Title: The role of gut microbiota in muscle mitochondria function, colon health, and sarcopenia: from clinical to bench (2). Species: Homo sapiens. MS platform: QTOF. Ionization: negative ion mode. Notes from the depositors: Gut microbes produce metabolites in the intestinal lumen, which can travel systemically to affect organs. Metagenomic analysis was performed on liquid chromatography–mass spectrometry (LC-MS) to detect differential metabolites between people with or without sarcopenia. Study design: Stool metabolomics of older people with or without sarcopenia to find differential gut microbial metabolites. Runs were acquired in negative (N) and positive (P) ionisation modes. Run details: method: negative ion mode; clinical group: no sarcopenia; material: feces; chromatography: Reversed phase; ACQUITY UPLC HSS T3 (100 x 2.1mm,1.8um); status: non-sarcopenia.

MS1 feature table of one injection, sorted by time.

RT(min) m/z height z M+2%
0.14 155.977 2.9e2 - -
0.25 103.977 2.7e2 - -
0.29 628.870 2.9e2 - -
0.32 327.921 2.7e2 - -
0.33 197.962 3.3e2 - -
0.46 327.921 2.8e2 - -
0.49 628.870 3.3e2 - -
0.54 103.977 3.3e2 - -
0.58 605.885 2.8e2 - -
0.62 197.962 3.7e2 - -
0.68 523.017 8.9e2 - -
0.68 465.982 7.8e2 - -
0.68 605.019 7.5e2 - -
0.68 207.967 7.3e2 - -
0.69 627.013 1.0e3 - -
0.69 194.989 8.1e2 - -
0.69 709.017 5.3e2 - -
0.70 227.101 9.8e2 - -
0.70 551.030 8.9e2 - -
0.70 642.987 8.2e2 - -
0.70 731.009 5.4e2 - -
0.70 724.989 5.3e2 - -
0.71 516.950 1.0e3 - -
0.71 260.954 9.9e2 - -
0.71 680.954 8.3e2 - -
0.71 420.972 5.7e2 - -
0.71 342.956 5.2e2 - -
0.71 158.990 5.1e2 - -
0.71 159.966 4.6e2 - -
0.71 658.961 4.1e2 - -
0.71 440.933 4.1e2 - -
0.72 560.984 1.0e3 - -
0.72 396.979 9.4e2 - -
0.72 358.931 4.6e2 - -
0.72 276.929 4.6e2 - -
0.72 280.979 7.9e2 - -
0.72 378.956 7.7e2 - -
0.72 362.981 6.3e2 - -
0.73 259.021 3.9e2 - -
0.74 156.931 1.0e3 - -
0.74 110.944 8.1e2 - -
0.75 955.969 8.4e2 - -
0.75 284.774 7.7e2 - -
0.75 112.897 6.0e2 - -
0.76 225.987 6.5e2 - -
0.76 174.088 5.8e2 - -
0.76 204.001 9.5e2 - -
0.76 178.022 8.3e2 - -
0.77 258.984 1.0e3 - -
0.77 184.002 5.6e2 - -
0.78 545.011 1.0e3 - -
0.78 396.980 9.7e2 - -
0.78 378.955 8.4e2 - -
0.78 170.044 7.9e2 - -
0.78 394.929 7.2e2 - -
0.78 266.005 5.1e2 - -
0.79 469.029 9.4e2 - -
0.79 250.030 4.1e2 - -
0.79 303.069 2.9e2 - -
0.80 145.098 6.7e2 - -
0.80 401.129 3.4e2 - -
0.81 231.099 1.0e3 - -
0.81 244.166 7.0e2 - -
0.81 149.101 6.6e2 - -
0.81 198.074 6.6e2 - -
0.81 112.052 5.4e2 - -
0.81 201.088 4.0e2 - -
0.81 95.015 2.9e2 - -
0.81 341.108 8.5e2 - -
0.81 142.051 8.2e2 - -
0.81 131.035 5.6e2 - -
0.81 104.035 5.3e2 - -
0.81 145.062 5.2e2 - -
0.81 83.014 4.4e2 - -
0.81 171.077 4.4e2 - -
0.81 182.045 3.4e2 - -
0.82 281.088 9.4e2 - -
0.82 122.025 8.6e2 - -
0.82 318.130 8.4e2 - -
0.82 159.078 8.4e2 - -
0.82 187.108 7.7e2 - -
0.82 131.082 7.7e2 - -
0.82 173.093 7.7e2 - -
0.82 190.071 6.6e2 - -
0.82 149.046 6.1e2 - -
0.82 163.061 6.0e2 - -
0.82 300.123 5.3e2 - -
0.82 185.093 4.1e2 - -
0.82 143.035 3.4e2 - -
0.83 200.056 1.0e3 - -
0.83 175.062 9.3e2 - -
0.83 221.067 9.1e2 - -
0.83 317.064 7.9e2 - -
0.83 449.105 6.5e2 - -
0.83 251.076 6.1e2 - -
0.83 215.104 6.0e2 - -
0.83 217.031 5.7e2 - -
0.83 237.061 5.2e2 - -
0.83 129.020 4.7e2 - -
0.83 108.045 4.3e2 - -
0.84 133.014 1.0e3 - -
0.84 323.098 9.4e2 - -
0.84 158.046 8.5e2 - -
0.84 110.959 8.3e2 - -
0.84 256.093 7.3e2 - -
0.84 173.046 7.2e2 - -
0.84 259.021 6.8e2 - -
0.84 260.077 6.8e2 - -
0.84 230.066 6.5e2 - -
0.84 305.018 6.5e2 - -
0.84 177.040 6.2e2 - -
0.84 155.034 5.9e2 - -
0.84 244.089 5.8e2 - -
0.84 176.057 5.7e2 - -
0.84 105.019 5.4e2 - -
0.84 309.085 5.1e2 - -
0.84 288.119 5.0e2 - -
0.84 245.043 4.7e2 - -
0.84 94.030 4.6e2 - -
0.84 93.047 4.6e2 - -
0.84 262.093 4.5e2 - -
0.84 216.088 4.0e2 - -
0.84 316.114 3.8e2 - -
0.84 305.135 3.7e2 - -
0.84 185.022 3.4e2 - -
0.84 383.118 3.1e2 - -
0.85 216.051 9.9e2 - -
0.85 387.059 8.5e2 - -
0.85 217.072 7.8e2 - -
0.85 495.181 7.6e2 - -
0.85 339.094 7.2e2 - -
0.85 187.071 7.1e2 - -
0.85 228.098 6.9e2 - -
0.85 194.997 6.7e2 - -
0.85 521.126 6.6e2 - -
0.85 290.087 5.6e2 - -
0.85 213.125 5.0e2 - -
0.85 305.087 4.5e2 - -
0.85 313.140 4.3e2 - -
0.85 292.102 4.3e2 - -
0.85 117.019 4.3e2 - -
0.85 263.076 3.9e2 - -
0.85 143.046 3.4e2 - -
0.86 197.808 1.0e3 - -
0.86 80.966 9.2e2 - -
0.86 277.050 8.2e2 - -
0.86 281.037 8.2e2 - -
0.86 955.969 7.6e2 - -
0.86 214.072 7.3e2 - -
0.86 152.986 7.2e2 - -
0.86 127.871 6.4e2 - -
0.86 272.078 6.4e2 - -
0.86 186.040 5.3e2 - -
0.86 189.041 4.7e2 - -
0.86 94.926 4.1e2 - -
0.86 144.067 5.0e2 - -
0.86 247.040 4.3e2 - -
0.88 119.947 9.8e2 - -
0.88 345.035 9.5e2 - -
0.88 178.978 6.2e2 - -
0.88 121.944 5.1e2 - -
0.88 167.909 4.8e2 - -
0.88 168.914 3.9e2 - -
0.88 154.933 3.6e2 - -
0.88 116.972 3.3e2 - -
0.89 178.951 1.0e3 - -
0.89 243.899 9.7e2 - -
0.89 267.944 7.4e2 - -
0.89 121.923 7.4e2 - -
0.89 184.886 7.4e2 - -
0.89 359.015 7.0e2 - -
0.89 173.013 6.3e2 - -
0.89 194.956 5.7e2 - -
0.89 179.954 4.2e2 - -
0.89 157.035 4.0e2 - -
0.90 225.933 9.1e2 - -
0.90 195.933 4.5e2 - -
0.90 206.975 4.5e2 - -
0.90 208.930 3.7e2 - -
0.90 180.067 3.5e2 - -
0.91 245.896 6.6e2 - -
0.91 154.907 3.2e2 - -
0.91 393.892 3.0e2 - -
0.91 267.073 7.4e2 - -
0.91 103.977 4.1e2 - -
0.91 143.991 3.7e2 - -
0.91 222.953 3.7e2 - -
0.92 311.088 8.1e2 - -
0.93 186.884 5.0e2 - -
0.94 982.988 9.6e2 - -
0.94 177.845 7.3e2 - -
0.94 122.025 5.4e2 - -
0.94 210.901 5.0e2 - -
0.94 981.016 3.7e2 - -
0.95 223.849 7.4e2 - -
0.95 257.819 7.3e2 - -
0.95 122.894 4.5e2 - -
0.96 255.821 8.5e2 - -
0.96 78.035 4.9e2 - -
0.96 145.862 4.2e2 - -
